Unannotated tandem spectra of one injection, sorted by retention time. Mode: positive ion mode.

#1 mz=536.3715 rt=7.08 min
Main peaks, 20-100%: 80.9467 81.0293 99.0742 101.0933 127.1477 133.0996 147.1028 171.1740 177.1131 191.1287 199.0877 205.1438 226.2127 229.2151 235.0824 243.1707 259.2393 272.1958 279.1796 287.2546 294.2086 301.1893 344.1851 373.2153 389.7575 431.2614 469.2913 519.3229

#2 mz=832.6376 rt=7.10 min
Other peaks, 0-20%: 127.1432 133.0860 141.0706 147.0980 191.0214 205.1441 209.1452 228.1415 233.1735 243.2346 254.2383 273.1959 277.2432 287.2572 309.1988 437.1384 498.3550 612.7361 636.3878 637.5110 651.3692 672.3369 714.7763 715.1340 815.6085 830.5471
Main peaks, 20-100%: 635.3788 832.6309

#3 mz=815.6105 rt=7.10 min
Other peaks, 0-20%: 103.0754 127.1446 131.1051 186.1575 220.1548 235.1514 259.2236 277.2021 287.2916 370.2529 463.0578 467.3234 491.3911 718.9418 759.5036 788.3374
Main peaks, 20-100%: 177.1129 185.1873 229.2132 287.2561 331.2848 337.2207 351.2400 511.3486 773.1948 811.5642 813.5136 815.6049

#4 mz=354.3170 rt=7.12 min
Other peaks, 0-20%: 99.0619 113.0795 140.0867 156.1069 201.1649 228.1306 228.7726 245.2303 269.0899 271.2178 280.1688 295.2676 296.7257 314.2957 331.9955 336.3265 338.3429 352.2834
Main peaks, 20-100%: 313.2946 331.3042 332.3008 354.3188

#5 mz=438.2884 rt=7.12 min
Other peaks, 0-20%: 89.0608 111.0805 145.1246 161.1117 177.1106 191.1794 204.1811 205.1929 228.1225 247.1707 249.1657 252.7724 253.0385 261.1854 279.2108 291.2330 329.1803 349.1831 361.1411 383.1845 393.3511 400.9937 422.3545 432.2426 435.7788 436.3066 436.7036
Main peaks, 20-100%: 438.2859

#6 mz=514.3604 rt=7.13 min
Main peaks, 20-100%: 89.0584 133.0852 166.1149 191.1305 205.1464 214.1068 222.1370 229.1747 265.1632 270.2035 272.1932 289.2001 294.2081 294.7133 307.2026 309.0956 355.1476 373.2225 403.2295 407.2441 432.2498 446.3011 476.7193 482.8042 489.3477 507.3375 508.2612 511.3347

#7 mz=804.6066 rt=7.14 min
Other peaks, 0-20%: 89.0574 101.0571 133.0876 175.1032 177.1079 178.1150 184.0762 187.1224 221.1385 228.1115 284.1816 316.1835 353.2159 434.3418 452.1066 491.3111 526.3371 547.3258 571.2997 608.7138 616.6998 640.7363 733.4100 801.4218 801.6094 802.5740 802.9921
Main peaks, 20-100%: 804.6028

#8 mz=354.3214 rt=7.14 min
Other peaks, 0-20%: 76.0283 97.0956 103.0206 131.0872 137.0612 147.0842 153.1616 154.1036 161.1002 228.1176 232.8853 240.2313 247.2024 254.2214 255.2464 272.2068 293.2502 310.3046 311.2115 314.2865 320.0177 329.2937 333.2831 352.2761
Main peaks, 20-100%: 313.2966 331.3008 338.3451 354.3183

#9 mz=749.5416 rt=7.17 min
Other peaks, 0-20%: 85.0632 131.1075 145.1211 191.1338 216.2004 229.2261 230.2173 252.0729 307.1426 359.2235 435.9187 438.2707 476.3114 485.1150 487.1683 491.3373 495.3358 496.1429 517.6628 597.5085 622.6555 629.4513 647.6536 661.4421 746.4904 746.5887 747.4619
Main peaks, 20-100%: 749.5383

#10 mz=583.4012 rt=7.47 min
Other peaks, 0-20%: 83.0813 89.0615 115.0724 127.1478 131.1009 147.1074 157.0922 161.1158 166.1135 171.1795 177.1063 185.1913 215.2057 229.2199 259.1543 273.2376 297.1671 325.2133 345.1684 360.7484 382.9691 451.3658 500.3618 517.0289 573.8869 580.9232 581.4103
Main peaks, 20-100%: 583.3939

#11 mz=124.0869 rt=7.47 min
Other peaks, 0-20%: 115.9619 116.9681
Main peaks, 20-100%: 124.0866

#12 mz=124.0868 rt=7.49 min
Other peaks, 0-20%: 123.0876 123.9617
Main peaks, 20-100%: 124.0860

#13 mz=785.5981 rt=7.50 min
Other peaks, 0-20%: 157.1251 171.1720 177.1141 244.2408 284.2694 287.2539 345.2949 346.2422 346.2946 519.9649 549.3209 581.9194 636.3765 648.9250 651.1058 709.7249 781.4807 782.4978 783.5169
Main peaks, 20-100%: 101.0950 147.1006 184.0744 185.1905 229.2203 243.2314 283.2581 365.2552 782.5459

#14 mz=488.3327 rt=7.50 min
Other peaks, 0-20%: 81.0296 89.0569 99.0793 101.0904 103.0715 145.1218 147.0988 175.0965 205.1376 213.1104 215.2022 219.1619 221.1530 229.2098 231.1112 249.1712 279.7054 293.1938 305.2386 319.1102 331.2160 338.2298 413.2658 430.9216 445.2902 475.2843 485.8262
Main peaks, 20-100%: 488.3326

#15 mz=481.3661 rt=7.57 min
Other peaks, 0-20%: 101.0540 159.0616 179.1014 205.1415 277.2162 329.2436 359.1621 405.1595 424.2278 428.3045
Main peaks, 20-100%: 125.1352 169.1931 173.0905 177.1111 179.1788 207.0407 228.1247 233.1891 240.2609 311.2944 319.1887 341.1598 440.1869 441.3916 446.2309 478.3089 479.3955 481.3640

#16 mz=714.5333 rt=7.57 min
Main peaks, 20-100%: 115.1202 133.0858 147.0991 177.1113 185.1906 189.1655 225.1559 243.1045 256.2680 272.9006 283.2661 286.0701 292.2576 320.7520 333.7748 407.3054 442.3111 443.6861 455.3231 466.2959 503.3796 522.3357 565.3201 585.0150 587.4145 670.2215 711.9966 714.5396

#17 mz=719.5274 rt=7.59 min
Other peaks, 0-20%: 89.0617 158.9924 194.0568 215.1966 218.1459 228.1242 252.1830 262.0650 272.0562 273.2486 294.2179 367.2512 392.2514 431.2660 433.2832 557.4033 578.7806 605.4067 632.2018 647.4153 650.9303 672.1062 686.2498 715.5355 715.9925 716.4496 717.4793
Main peaks, 20-100%: 719.5284

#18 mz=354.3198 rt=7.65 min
Other peaks, 0-20%: 83.0828 85.1001 97.0486 113.0810 116.0568 131.0787 132.0943 135.0859 140.0892 141.1044 144.0803 147.0877 166.0107 174.9027 176.1198 265.0647 273.8842 289.2157 289.2337 290.8925 293.2742 297.2896 313.2880 313.3376 332.3066 333.3147
Main peaks, 20-100%: 331.3045 354.3175

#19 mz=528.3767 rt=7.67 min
Main peaks, 20-100%: 103.0669 117.0918 127.1447 143.1032 147.1002 186.2017 187.1346 229.2135 235.1580 236.1780 244.2292 245.1286 252.0117 273.2583 283.2643 288.2669 293.1899 295.2140 308.2060 308.2362 316.2205 317.1407 426.3153 471.0086 520.3163 524.5986 525.6042 526.2798

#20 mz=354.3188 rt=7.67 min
Other peaks, 0-20%: 113.0765 127.0951 129.0686 131.0879 135.0809 143.0908 196.1643 210.8709 228.1241 233.1976 251.2716 295.2732 306.9279 310.1303 313.2922 314.2976 315.2856 318.3195 330.8892 331.8015 332.3056 334.2003 336.3057 349.2737 351.7624 352.3574
Main peaks, 20-100%: 331.3030 354.3187

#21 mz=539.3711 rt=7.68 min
Other peaks, 0-20%: 85.0991 91.0624 127.1494 145.0844 159.0983 161.1138 177.1136 206.1463 214.0332 223.1230 229.2162 230.2141 257.1877 323.7260 371.0905 373.1124 426.8830 439.2833 456.3394 495.2264 497.7671 528.9384 536.3608 536.8928 537.3642 537.5345 537.6256
Main peaks, 20-100%: 539.3685

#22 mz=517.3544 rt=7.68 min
Other peaks, 0-20%: 87.0821 99.0842 101.0597 131.0759 133.0869 147.0968 149.1145 161.1168 165.1130 185.1894 194.9054 199.1284 215.2031 217.1026 229.2154 230.2204 283.0406 285.8712 301.2339 410.2887 448.3186 451.9146 456.3375 456.7860 475.2852 514.1548
Main peaks, 20-100%: 515.3918 517.3557

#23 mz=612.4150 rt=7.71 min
Other peaks, 0-20%: 89.0591 102.0651 117.0912 119.9743 131.1034 133.0907 145.1219 147.1005 185.2018 212.2350 217.1451 229.2134 244.0303 301.2066 305.2436 307.2695 367.2639 388.7882 391.2288 481.3323 512.3629 562.9823 601.9221 609.4012 609.9400 610.4413 610.7102
Main peaks, 20-100%: 612.4129

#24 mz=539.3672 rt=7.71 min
Other peaks, 0-20%: 88.0493 95.0841 103.0374 133.0095 144.0740 149.0459 159.1016 175.0130 175.1441 221.0800 223.0605 225.0430 266.9894 268.0201 281.0537 282.0501 285.0118 294.2680 300.0585 301.7394 313.3232 358.0658 459.2771 497.2808 521.3308
Main peaks, 20-100%: 355.0686 371.1072 539.3682

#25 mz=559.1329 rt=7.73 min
Main peaks, 20-100%: 87.0410 101.0936 115.0810 133.0802 150.0517 159.1366 161.1261 175.1322 199.1722 215.1973 228.9917 229.2110 255.1290 281.0533 287.2766 299.0657 357.0588 359.0825 374.0976 425.1695 492.3028 501.3184 513.3104 530.3629 550.4130 556.3269 557.3614 559.1401

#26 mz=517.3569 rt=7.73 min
Main peaks, 20-100%: 103.0777 117.0938 129.1255 161.1265 181.0809 191.1280 202.1106 205.1417 255.0005 265.0233 284.2033 286.2178 293.2000 307.2209 310.3714 333.0177 351.2410 369.2524 435.2209 463.2910 484.2788 500.3490 506.3527 507.3546 507.8513 514.5403 515.3912

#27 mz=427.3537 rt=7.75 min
Other peaks, 0-20%: 203.1721 317.2660 362.9769 411.3481
Main peaks, 20-100%: 147.1150 149.1278 149.1467 159.1176 163.1494 205.1904 228.1266 229.2020 257.2396 259.1476 283.2410 312.8325 321.2556 330.2855 347.1799 357.2726 357.7445 368.3328 376.8214 379.2914 391.0550 391.3378 409.3528 425.3434

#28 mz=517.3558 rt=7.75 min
Other peaks, 0-20%: 99.0824 101.0607 103.0730 127.1440 161.1191 189.1171 206.1488 212.2016 219.7838 221.1383 230.2334 291.2164 295.2010 299.0722 330.2316 331.2770 365.2502 391.2350 451.7573 459.8951 475.3284 475.9622 476.3159 479.3043 507.3479 514.3351 515.3887
Main peaks, 20-100%: 517.3517

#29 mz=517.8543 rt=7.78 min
Other peaks, 0-20%: 192.0092 203.1809 227.1256 247.0818 270.3086 287.3452 298.3468 299.8066 302.2759 306.1582 339.0881 339.2393 344.3030 354.0934 362.9482 445.2678 460.8100 499.2106 515.1362
Main peaks, 20-100%: 111.1189 161.1155 177.1054 186.9609 216.1375 517.8533

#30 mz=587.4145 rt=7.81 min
Other peaks, 0-20%: 129.1315 239.1257 243.2269 317.2325 350.3499 465.3843
Main peaks, 20-100%: 87.0811 101.1410 113.1285 115.0696 133.0908 193.1257 219.9161 228.1199 232.0390 233.0260 241.1336 286.2100 301.2132 312.8426 321.2407 330.1916 432.2302 433.2788 469.3508 504.3851 529.4060 587.4064

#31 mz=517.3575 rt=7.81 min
Other peaks, 0-20%: 103.0783 139.1103 161.1339 205.1365 221.0687 237.1447 245.9746 266.8553 290.1590 305.8208 316.2055 318.2026 385.2289 403.4276 405.1951 413.2018 457.3296 470.3904 491.2803 515.3895
Main peaks, 20-100%: 263.1941 517.3593

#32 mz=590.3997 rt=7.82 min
Other peaks, 0-20%: 87.0445 103.0720 143.1060 147.1041 169.1960 185.1852 189.9677 191.1244 199.1018 201.1160 219.1225 221.1385 223.1490 229.2188 242.1460 252.1500 310.0373 313.1859 332.2283 377.2393 432.7542 511.2870 521.2754 543.9074 546.5685 587.3630 588.4095
Main peaks, 20-100%: 590.3979

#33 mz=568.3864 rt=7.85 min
Other peaks, 0-20%: 99.0784 115.0726 133.0800 146.1268 161.1269 173.0994 298.2052 298.2832 298.3413 315.8475 327.2307 335.2344 354.7616 383.2604 387.2333 391.2385 478.2640 493.9899 504.6692 547.3641 553.4135 565.3795 565.6424 565.9171 566.1265 566.4030 566.6232
Main peaks, 20-100%: 568.3878

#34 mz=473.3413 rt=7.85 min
Other peaks, 0-20%: 147.0941 455.3318
Main peaks, 20-100%: 101.0945 103.0721 131.0719 159.1207 161.1131 185.1842 197.0072 203.9684 205.1513 210.8888 213.9730 223.1250 229.1260 242.8356 258.2595 263.1926 311.2063 338.9824 343.2034 373.2770 376.9156 419.2224 430.9264 457.3599 462.3258 471.3158

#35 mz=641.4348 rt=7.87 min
Other peaks, 0-20%: 89.0584 121.0159 125.1262 135.1148 145.1082 147.0979 183.0038 196.8655 213.2131 240.2310 247.1719 305.2632 322.0383 345.2509 391.2995 432.8304 461.0030 513.3157 555.3578 588.4588 593.4377 593.8064 604.8685 620.4503 624.5355 628.9410 638.9511
Main peaks, 20-100%: 641.4331

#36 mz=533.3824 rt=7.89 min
Other peaks, 0-20%: 89.0580 103.0735 123.0852 161.1163 174.1276 185.1946 224.0966 228.1690 255.1512 259.1648 272.1923 273.2375 287.2602 319.9719 331.2800 355.0611 364.7836 431.3040 471.3233 488.6708 489.3644 503.3214 521.3358 530.3895 530.4195 531.3483 531.8405
Main peaks, 20-100%: 533.3810

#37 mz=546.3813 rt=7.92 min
Other peaks, 0-20%: 107.0397 147.1030 168.9912 175.1291 185.1931 191.1236 229.2155 243.8464 270.9953 292.9766 295.8183 306.1501 358.8056 359.2010 387.2507 436.8016 444.3076 467.3062 507.3060 514.1934 525.8868 526.9812 543.1548 543.8932 544.3872 544.5969
Main peaks, 20-100%: 298.3433 546.3742

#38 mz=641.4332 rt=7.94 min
Other peaks, 0-20%: 133.0868 196.8724 227.2330 229.2210 283.2623 283.8361 305.2189 311.2037 311.2939 312.2983 385.7320 393.3131 433.3086 434.8628 513.2479 518.1929 529.3293 535.9536 541.4102 564.2988 593.3400 597.9213 603.2740 638.6006 638.9501 639.3887 639.4443
Main peaks, 20-100%: 641.4321

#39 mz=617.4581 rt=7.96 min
Other peaks, 0-20%: 117.0906 129.0907 131.0689 159.1361 164.1524 175.1874 195.9852 205.1360 215.1917 219.1680 221.1378 229.2124 233.1630 259.2239 272.9502 329.1950 341.7472 351.2399 364.1297 475.2644 525.9251 540.4416 551.6799 572.1569 608.4155 608.9153 614.7234
Main peaks, 20-100%: 617.4574

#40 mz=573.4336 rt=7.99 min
Other peaks, 0-20%: 101.0595 103.0724 123.0848 133.0798 147.1013 149.0642 170.2039 191.1308 227.2016 229.1306 229.2146 233.8527 294.2031 328.2908 337.2258 411.2987 417.2070 444.9740 468.3301 469.2266 482.3332 487.6674 517.3146 546.8600 553.4436 571.0283 571.3484
Main peaks, 20-100%: 573.4323

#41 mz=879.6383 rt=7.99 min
Other peaks, 0-20%: 199.1409 226.1039 321.2371 333.2546 345.0463 375.8196 452.9170 514.3326 577.3771 596.3923 653.7544 693.1935 749.3917 773.3824 794.5266 829.8449 833.0236 833.1519 836.2548 842.7638 844.0296 858.4244 862.4424 875.7175 876.0602 877.4937 877.6002
Main peaks, 20-100%: 879.6310

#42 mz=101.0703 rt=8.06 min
Other peaks, 0-20%: 91.5014
Main peaks, 20-100%: 101.0725

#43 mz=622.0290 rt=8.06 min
Other peaks, 0-20%: 129.0880 162.1197 171.1738 228.9124 290.9318 291.0671 292.7661 303.7611 335.3219 338.8003 351.9547 353.2386 392.8656 415.3257 417.7747 510.7020 519.3574 540.0076 551.6684 555.7289 558.3859 571.0221 585.0939 618.5379 620.4142
Main peaks, 20-100%: 619.4075 619.9243 622.0258

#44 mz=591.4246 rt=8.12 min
Other peaks, 0-20%: 97.0393 101.0969 228.1182 255.1519 271.1420 281.2662 285.1337 295.1997 321.1624 361.8537 386.2243 440.1247 441.9190 443.2605 447.7484 465.2627 504.9226 505.3105 506.3116 530.8586 545.3873 550.8707 554.0156 588.4045 588.4558 589.3223 589.4374
Main peaks, 20-100%: 591.4235

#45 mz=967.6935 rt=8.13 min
Other peaks, 0-20%: 271.1459 337.8616 357.2089 365.7279 374.1281 441.9110 489.2912 513.5358 522.1755 583.1450 643.3481 655.3473 669.4417 697.4254 722.4685 747.3858 760.0568 789.9921 791.9686 853.4653 893.1094 911.6982 922.0192 925.5114 955.6787 963.7383 966.1164
Main peaks, 20-100%: 967.6931

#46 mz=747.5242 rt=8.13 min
Other peaks, 0-20%: 115.0716 184.0691 214.1448 239.9986 333.1797 337.2096 358.9746 408.8349 418.1555 456.2079 475.2419 573.2797 580.3583 615.2762 626.9377 724.7596 743.4617 744.8594 745.4111
Main peaks, 20-100%: 213.1596 455.3209 463.3027 588.4319 743.5085 743.9977 744.5167 745.5240 747.5137

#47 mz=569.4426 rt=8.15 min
Other peaks, 0-20%: 176.1378 243.2166 251.1910 262.2243 269.1700 287.8057 301.2569 316.3009 375.2938 377.3034 417.2126 505.9241 567.0405 567.3515 567.8902
Main peaks, 20-100%: 89.0518 101.0925 115.0843 127.1451 163.1051 177.1078 193.1240 197.0802 228.1157 261.2196 319.2633 566.6379 566.9020

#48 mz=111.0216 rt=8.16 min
Main peaks, 20-100%: 83.9957 97.9958 111.0184

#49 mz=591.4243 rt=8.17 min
Other peaks, 0-20%: 152.0452 171.1672 214.8072 215.1876 229.2158 262.0168 263.1856 272.0097 310.3089 311.2894 312.2946 329.1879 331.0306 345.2948 365.8312 373.2317 428.7418 459.2421 461.1239 491.3199 504.2136 505.3084 521.9811 540.7455 553.8901 589.3807 589.8981
Main peaks, 20-100%: 591.4234

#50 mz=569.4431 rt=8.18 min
Other peaks, 0-20%: 85.1180 175.9544 230.2234 282.2841 287.7583 298.3463 299.1746 299.3496 303.2730 309.2088 319.2609 359.2915 359.3162 365.0182 384.9712 435.3327 500.2892 504.6168 551.4045 566.6074 567.0449
Main peaks, 20-100%: 115.0766 177.1231 193.1232 251.1653 261.2224 320.2717 569.4385

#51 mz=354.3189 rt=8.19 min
Other peaks, 0-20%: 99.0620 101.0399 103.0600 107.0594 114.0772 117.0699 127.0971 129.0726 131.0920 132.0935 139.1476 147.0850 182.1298 212.1950 215.1777 251.2717 253.2903 295.2857 296.2921 313.2985 315.2975 332.3079 333.3165 349.3166 350.3178 352.3658
Main peaks, 20-100%: 331.3040 354.3194

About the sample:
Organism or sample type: Homo sapiens
Mass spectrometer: maXis
Preparation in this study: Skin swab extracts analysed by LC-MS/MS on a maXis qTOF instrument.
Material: skin swab extract
Study: skin swabs
Tags: skin swabs, lesions
